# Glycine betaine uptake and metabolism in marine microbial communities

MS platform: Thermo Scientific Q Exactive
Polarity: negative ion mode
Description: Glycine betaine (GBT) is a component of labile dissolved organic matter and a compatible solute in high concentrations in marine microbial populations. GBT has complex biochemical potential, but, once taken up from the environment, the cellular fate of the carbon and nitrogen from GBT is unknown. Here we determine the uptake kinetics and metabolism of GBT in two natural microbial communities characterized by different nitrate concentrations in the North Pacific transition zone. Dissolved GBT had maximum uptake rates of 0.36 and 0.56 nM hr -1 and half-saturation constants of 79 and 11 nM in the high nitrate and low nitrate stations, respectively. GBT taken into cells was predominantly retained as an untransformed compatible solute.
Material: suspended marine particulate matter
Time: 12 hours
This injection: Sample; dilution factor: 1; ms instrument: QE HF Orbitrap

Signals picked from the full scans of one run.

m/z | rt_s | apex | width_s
61.0041 | 500 | 2.9e5 | 29
72.0078 | 500 | 1.5e5 | 35
152.8827 | 500 | 1.4e5 | 36
194.9052 | 500 | 1.2e5 | 9
61.0173 | 501 | 7.3e5 | 9
60.8695 | 501 | 6.3e5 | 9
135.8937 | 501 | 4.5e5 | 35
65.9972 | 501 | 2.1e5 | 8
210.9311 | 501 | 1.7e5 | 20
182.9294 | 502 | 1.9e5 | 13
157.9073 | 503 | 6.8e5 | 17
193.0501 | 503 | 8.2e4 | 12
227.9166 | 504 | 1.4e5 | 7
128.9981 | 504 | 8.0e4 | 17
154.8800 | 504 | 5.6e4 | 5
74.0234 | 505 | 1.4e5 | 20
268.8010 | 505 | 1.3e5 | 24
100.0392 | 505 | 1.1e5 | 20
95.9789 | 505 | 1.0e5 | 29
270.7979 | 505 | 8.0e4 | 21
150.8856 | 506 | 1.5e5 | 31
180.8588 | 506 | 1.2e5 | 49
210.8418 | 506 | 1.0e5 | 11
141.0004 | 506 | 9.1e4 | 14
188.0922 | 507 | 1.8e5 | 20
60.9788 | 507 | 1.2e5 | 10
129.0910 | 507 | 1.1e5 | 14
348.8697 | 508 | 9.1e4 | 21
100.0028 | 509 | 1.0e5 | 8
346.8908 | 509 | 8.2e4 | 8
131.9977 | 509 | 7.4e4 | 12
61.0174 | 510 | 2.9e5 | 6
178.8580 | 511 | 1.1e5 | 9
169.0973 | 512 | 1.1e5 | 21
97.0395 | 512 | 6.9e4 | 6
92.0494 | 514 | 7.8e4 | 14
61.0359 | 515 | 2.0e5 | 25
199.1697 | 515 | 8.8e4 | 40
227.9167 | 516 | 1.4e5 | 14
177.8592 | 518 | 1.2e5 | 21
311.1686 | 518 | 5.5e4 | 9
99.0187 | 519 | 1.6e5 | 34
96.9591 | 519 | 1.3e5 | 60
248.0534 | 519 | 1.3e5 | 18
61.0097 | 519 | 1.2e5 | 15
134.8965 | 519 | 1.0e5 | 10
60.8695 | 520 | 4.3e5 | 8
136.8620 | 520 | 3.1e5 | 85
180.0519 | 520 | 1.5e5 | 12
178.8580 | 520 | 7.0e4 | 12
239.1062 | 520 | 6.4e4 | 7
132.8667 | 521 | 9.0e5 | 47
134.8639 | 521 | 6.2e5 | 95
81.0445 | 521 | 1.3e5 | 23
96.9209 | 522 | 2.4e5 | 59
286.9119 | 522 | 1.5e5 | 33
89.0231 | 522 | 1.1e5 | 20
61.0063 | 522 | 1.0e5 | 10
154.0419 | 522 | 9.2e4 | 14
208.9341 | 522 | 3.5e5 | 42
61.0270 | 522 | 1.7e5 | 12
191.0125 | 522 | 1.4e5 | 14
198.0778 | 522 | 1.4e5 | 7
232.9243 | 522 | 1.1e5 | 20
213.0884 | 522 | 9.9e4 | 6
210.0778 | 522 | 7.1e4 | 8
188.0151 | 522 | 6.7e4 | 9
60.9573 | 523 | 1.3e5 | 6
132.0556 | 524 | 9.3e5 | 10
145.0509 | 524 | 8.4e5 | 4
150.0411 | 524 | 6.7e5 | 14
60.9667 | 524 | 6.2e5 | 15
92.0241 | 524 | 5.3e5 | 6
189.0155 | 524 | 4.4e5 | 13
121.0507 | 524 | 3.7e5 | 7
136.0505 | 524 | 3.6e5 | 5
163.0615 | 524 | 3.5e5 | 7
122.0348 | 524 | 3.5e5 | 7
120.0555 | 524 | 3.2e5 | 9
171.0667 | 524 | 2.9e5 | 11
157.0510 | 524 | 2.8e5 | 9
186.0778 | 524 | 2.6e5 | 7
150.0663 | 524 | 2.6e5 | 9
124.0505 | 524 | 2.2e5 | 9
65.9971 | 524 | 2.2e5 | 19
118.0399 | 524 | 2.1e5 | 9
107.0238 | 524 | 2.1e5 | 5
95.0239 | 524 | 2.1e5 | 6
147.0665 | 524 | 1.8e5 | 10
175.0618 | 524 | 1.7e5 | 16
125.0345 | 524 | 1.6e5 | 6
90.0085 | 524 | 1.3e5 | 7
111.0188 | 524 | 1.1e5 | 7
172.0621 | 524 | 1.0e5 | 6
162.0664 | 524 | 1.0e5 | 18
346.8719 | 524 | 8.6e4 | 24
108.9362 | 524 | 8.6e4 | 41
164.8386 | 524 | 6.6e4 | 14
61.0017 | 525 | 3.7e5 | 8
61.0174 | 525 | 2.2e5 | 15
227.9194 | 525 | 1.2e5 | 31
213.0727 | 525 | 8.9e4 | 11
136.0119 | 526 | 1.9e5 | 8
186.0181 | 527 | 1.9e5 | 14
151.0444 | 527 | 5.5e4 | 8
60.9831 | 530 | 7.2e5 | 13
196.0641 | 530 | 1.1e5 | 49
92.0493 | 530 | 5.7e4 | 15
156.0423 | 531 | 7.6e4 | 9
60.9823 | 532 | 3.7e5 | 4
60.9569 | 532 | 1.4e5 | 16
66.0085 | 533 | 1.7e5 | 18
61.0269 | 534 | 1.3e5 | 11
100.0028 | 534 | 9.2e4 | 20
74.9606 | 534 | 8.7e4 | 11
173.0923 | 534 | 8.7e4 | 16
137.8907 | 534 | 7.8e4 | 11
177.8592 | 534 | 5.4e4 | 29
132.8667 | 535 | 7.6e5 | 15
201.1126 | 535 | 2.0e5 | 14
348.8695 | 535 | 6.0e4 | 9
156.9967 | 537 | 9.6e4 | 10
164.8386 | 537 | 5.8e4 | 4
152.0013 | 538 | 3.0e5 | 44
138.8591 | 538 | 6.6e4 | 28
94.9559 | 538 | 5.1e4 | 21
61.0009 | 540 | 5.2e5 | 7
60.8695 | 540 | 2.9e5 | 16
246.0571 | 541 | 3.2e5 | 82
111.0552 | 541 | 6.4e4 | 29
161.0455 | 541 | 6.1e4 | 20
289.0695 | 542 | 1.8e5 | 14
291.0669 | 542 | 5.9e4 | 17
128.0341 | 542 | 5.6e4 | 11
134.8965 | 544 | 6.1e4 | 11
117.0181 | 544 | 5.7e4 | 14
259.9360 | 544 | 5.3e4 | 12
213.0725 | 545 | 5.9e4 | 12
205.1592 | 546 | 5.7e4 | 18
61.0166 | 547 | 3.4e5 | 14
72.0078 | 548 | 7.7e4 | 23
60.8695 | 549 | 2.5e5 | 16
173.0813 | 550 | 1.7e5 | 16
61.0044 | 550 | 9.3e4 | 16
138.0661 | 550 | 8.8e4 | 24
169.0974 | 550 | 5.8e4 | 8
100.9699 | 550 | 5.4e4 | 29
60.9828 | 552 | 3.5e5 | 8
63.9994 | 552 | 5.9e4 | 5
110.9248 | 552 | 2.7e5 | 39
97.9719 | 553 | 1.7e5 | 65
217.1077 | 553 | 1.1e5 | 14
61.0053 | 553 | 7.9e4 | 10
99.9689 | 553 | 7.8e4 | 34
133.0396 | 553 | 7.1e4 | 18
228.0886 | 553 | 6.0e4 | 14
174.0775 | 553 | 5.8e4 | 6
270.1113 | 553 | 5.4e4 | 13
112.9980 | 554 | 2.9e5 | 103
116.0242 | 556 | 8.6e4 | 26
225.0890 | 556 | 7.2e4 | 10
74.9606 | 556 | 7.2e4 | 22
210.0780 | 556 | 6.4e4 | 24
121.0395 | 556 | 6.2e4 | 28
89.0132 | 556 | 5.3e4 | 23
61.0018 | 557 | 1.8e5 | 6
60.9830 | 558 | 3.8e5 | 8
61.0164 | 559 | 4.1e5 | 6
178.8581 | 559 | 5.4e4 | 38
60.9667 | 560 | 5.9e5 | 6
60.9999 | 560 | 2.4e5 | 9
61.0174 | 560 | 2.2e5 | 9
96.9208 | 560 | 1.5e5 | 4
412.1474 | 561 | 7.8e4 | 10
127.0753 | 562 | 1.7e5 | 15
98.9728 | 562 | 1.2e5 | 76
171.0656 | 563 | 5.3e5 | 16
90.0085 | 564 | 1.2e5 | 12
213.0886 | 564 | 7.4e4 | 6
305.9766 | 564 | 6.7e4 | 18
354.9859 | 564 | 5.8e4 | 26
65.0132 | 565 | 3.0e5 | 8
93.0082 | 565 | 1.4e5 | 9
108.0191 | 565 | 1.1e5 | 10
172.0621 | 565 | 1.0e5 | 26
177.0773 | 565 | 7.5e4 | 32
69.0081 | 565 | 7.1e4 | 17
161.0823 | 565 | 6.8e4 | 9
173.0459 | 565 | 6.6e4 | 30
149.0450 | 565 | 8.6e4 | 18
61.0049 | 565 | 6.8e4 | 5
140.9748 | 566 | 5.9e5 | 20
87.9714 | 566 | 4.3e5 | 19
187.0968 | 566 | 4.0e5 | 12
89.9684 | 566 | 3.4e5 | 18
123.9481 | 566 | 1.7e5 | 13
125.9452 | 566 | 1.5e5 | 16
112.9844 | 566 | 1.3e5 | 62
246.9821 | 566 | 9.9e4 | 17
106.9215 | 566 | 9.5e4 | 11
